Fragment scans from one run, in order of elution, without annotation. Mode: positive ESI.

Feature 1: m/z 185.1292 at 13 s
strong (>30%): 113.9640 116.9732 118.9427 118.9676 131.9754 136.9534 148.9631 150.9582
medium (5-30%): 55.9385 56.9457 57.9387 72.9387 90.9483 97.9687 108.9594 112.9568 114.9602 126.9686 130.9642 132.9675 149.9833 159.9689

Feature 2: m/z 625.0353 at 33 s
strong (>30%): 622.0286
medium (5-30%): 540.0062 623.0314
weak (<5%): 393.9717 475.9943 477.9905 558.0159

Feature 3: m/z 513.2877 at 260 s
strong (>30%): 171.1508 217.1335 245.1160 342.1830 455.2715
medium (5-30%): 70.0669 72.0842 84.0457 101.0714 120.0826 121.0862 148.0561 172.1552 195.1126 199.1472 246.1199 343.1839 355.1527 358.2119 427.2712 456.2687 472.2917

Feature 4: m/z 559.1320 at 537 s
strong (>30%): 559.1314
medium (5-30%): 225.0511 299.0619 301.0620 357.0674
weak (<5%): 223.0619 224.0646 226.0420 227.0379 285.0098 286.0168 287.0070 303.0615 355.0709 356.0712 358.0683

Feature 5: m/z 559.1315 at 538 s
strong (>30%): 559.1332
medium (5-30%): 223.0626 225.0560 227.0401 357.0661
weak (<5%): 287.0050 300.0610 301.0607 302.0620 355.0714 356.0724 358.0718

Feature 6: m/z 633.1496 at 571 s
strong (>30%): 633.1500
medium (5-30%): 223.0638 224.0637 285.0103 299.0621 300.0646 301.0590 355.0709 356.0687 357.0655 358.0727 373.1016
weak (<5%): 73.0486 225.0511 227.0401 286.0098 287.0104 359.0252 359.0669 361.0253 362.0341 371.1027

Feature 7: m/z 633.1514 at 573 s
strong (>30%): 633.1494
medium (5-30%): 223.0685 224.0620 225.0445 225.0657 227.0416 285.0088 286.0075 287.0065 299.0617 300.0619 301.0589 355.0715 356.0763 357.0707 358.0694 361.0294
weak (<5%): 223.0508 226.0444 302.0540 373.1016 431.0884

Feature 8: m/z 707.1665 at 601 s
strong (>30%): 707.1675
medium (5-30%): 355.0718 356.0741 357.0681
weak (<5%): 167.0547 223.0624 225.0420 284.8168 285.0098 299.0674 300.0637 301.0650 302.0641 358.0670 359.0280 359.0681 360.0251 361.0268 371.1005 372.1024 373.0940 374.0992

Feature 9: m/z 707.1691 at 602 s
strong (>30%): 707.1681
medium (5-30%): 223.0635 299.0610 301.0616 355.0723 356.0721 357.0688 361.0284
weak (<5%): 167.0582 224.0620 225.0448 285.0110 286.0100 287.0117 300.0627 358.0695 359.0240 360.0296 371.1017 372.1019 373.0975 431.0865

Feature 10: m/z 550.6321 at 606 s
strong (>30%): 550.6280
medium (5-30%): 282.2796
weak (<5%): 298.3486

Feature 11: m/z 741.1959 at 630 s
strong (>30%): 167.0560 239.0941 299.0621 359.0305 415.0376
medium (5-30%): 91.0576 149.0452 221.0828 225.0439 240.0951 281.0527 285.0083 300.0632 301.0587 344.9780 355.0700 360.0291 361.0292 416.0359 417.0378 429.0849 503.1106

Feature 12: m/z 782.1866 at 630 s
strong (>30%): 782.1880
medium (5-30%): 223.0643 225.0589 299.0615 355.0717 356.0684 357.0703 358.0679 361.0257 431.0863
weak (<5%): 167.0547 224.0664 285.0103 300.0627 301.0638 359.0323 360.0293 362.0262 372.1046 373.0976 374.1001 432.0866

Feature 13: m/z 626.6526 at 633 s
strong (>30%): 623.0305 624.0316
medium (5-30%): 190.9012 331.9478 478.9999 541.0060 559.0256 625.0370
weak (<5%): 393.9728 394.9742 395.9688 414.9726 416.9776 456.9886 457.9835 475.9909 476.9917 477.9929 540.0126 542.0056 622.0197 623.3758

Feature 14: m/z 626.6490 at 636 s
strong (>30%): 623.0326 624.0320
medium (5-30%): 190.9012 540.0065 541.0092 622.0228 625.0304
weak (<5%): 123.0453 331.9531 353.9489 394.9812 413.9742 415.9792 456.9939 457.9883 477.0000 477.9955 478.9818 479.9899 559.0118 560.0214

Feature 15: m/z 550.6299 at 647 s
strong (>30%): 550.6285
weak (<5%): 123.0417 298.3516

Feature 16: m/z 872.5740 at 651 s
strong (>30%): 872.5738
weak (<5%): 425.2178 870.6374

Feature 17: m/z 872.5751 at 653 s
strong (>30%): 872.5771
medium (5-30%): 87.0455 475.2858
weak (<5%): 190.9008 284.8097 533.3350 591.3689 765.4983 870.6248

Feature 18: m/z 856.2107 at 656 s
strong (>30%): 355.0685 357.0688 856.2064
medium (5-30%): 167.0561 223.0615 285.0079 286.0102 299.0620 300.0659 301.0620 356.0708 358.0690 359.0269 359.0655 360.0273 361.0261 371.1020 372.1008 373.1009 430.0967 431.0893 432.0920

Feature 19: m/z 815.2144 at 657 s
strong (>30%): 167.0558 225.0426 239.0952 299.0626 355.0704 356.0709 359.0290
medium (5-30%): 149.0448 240.0979 281.0504 285.0109 286.0107 300.0612 301.0623 344.9778 357.0681 360.0281 361.0317 373.0833 415.0352 418.9965 429.0907

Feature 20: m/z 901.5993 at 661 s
strong (>30%): 901.5944
medium (5-30%): 707.4668 765.4947
weak (<5%): 87.0452 99.0809 157.1243 190.9002 200.1231 307.2637 475.2864 591.3765 649.4026 899.6268

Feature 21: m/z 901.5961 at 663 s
strong (>30%): 901.5954
medium (5-30%): 87.0439
weak (<5%): 417.2455 475.2837 533.3317 591.3734 649.4213 650.4176 707.4503 765.4958 878.6077 899.1279 899.6272

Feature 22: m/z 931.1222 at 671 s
strong (>30%): 931.1198
medium (5-30%): 425.2153 475.2823 533.3281 765.4912
weak (<5%): 534.3394 928.2531

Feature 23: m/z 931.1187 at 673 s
strong (>30%): 931.1168
medium (5-30%): 425.2184 649.4083
weak (<5%): 87.0449 319.2150 417.2494 426.2192 475.2905 533.3392 707.4416 765.4875 823.5375 881.5828 927.3909 928.6442 929.1454

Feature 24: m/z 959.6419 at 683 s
strong (>30%): 959.6377
medium (5-30%): 957.1475 957.6583
weak (<5%): 87.0477 261.1676 425.2152 475.2904 533.3353 649.4249 765.5005 823.5523 882.5809 957.2050

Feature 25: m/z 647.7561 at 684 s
strong (>30%): 647.7572
medium (5-30%): 423.2685 425.2147

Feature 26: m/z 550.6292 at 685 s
strong (>30%): 550.6275
weak (<5%): 197.0777

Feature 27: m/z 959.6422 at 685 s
strong (>30%): 959.6344
medium (5-30%): 649.4035 957.1577
weak (<5%): 87.0431 99.0807 261.1718 307.2648 475.2932 533.3306 707.4523 708.4568 957.6721

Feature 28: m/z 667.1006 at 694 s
strong (>30%): 667.1053
medium (5-30%): 394.2389 475.3029

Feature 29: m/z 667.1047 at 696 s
strong (>30%): 667.1063
medium (5-30%): 651.4361
weak (<5%): 417.2393 423.2713 591.3662 651.7776

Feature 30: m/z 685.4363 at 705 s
strong (>30%): 685.4364

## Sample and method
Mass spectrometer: maXis
This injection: method: C18 RP-UHPLC, positive polarity, maXis Impact; run type: blank
Data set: GFOP - Food - Plate18 fermentedLQ
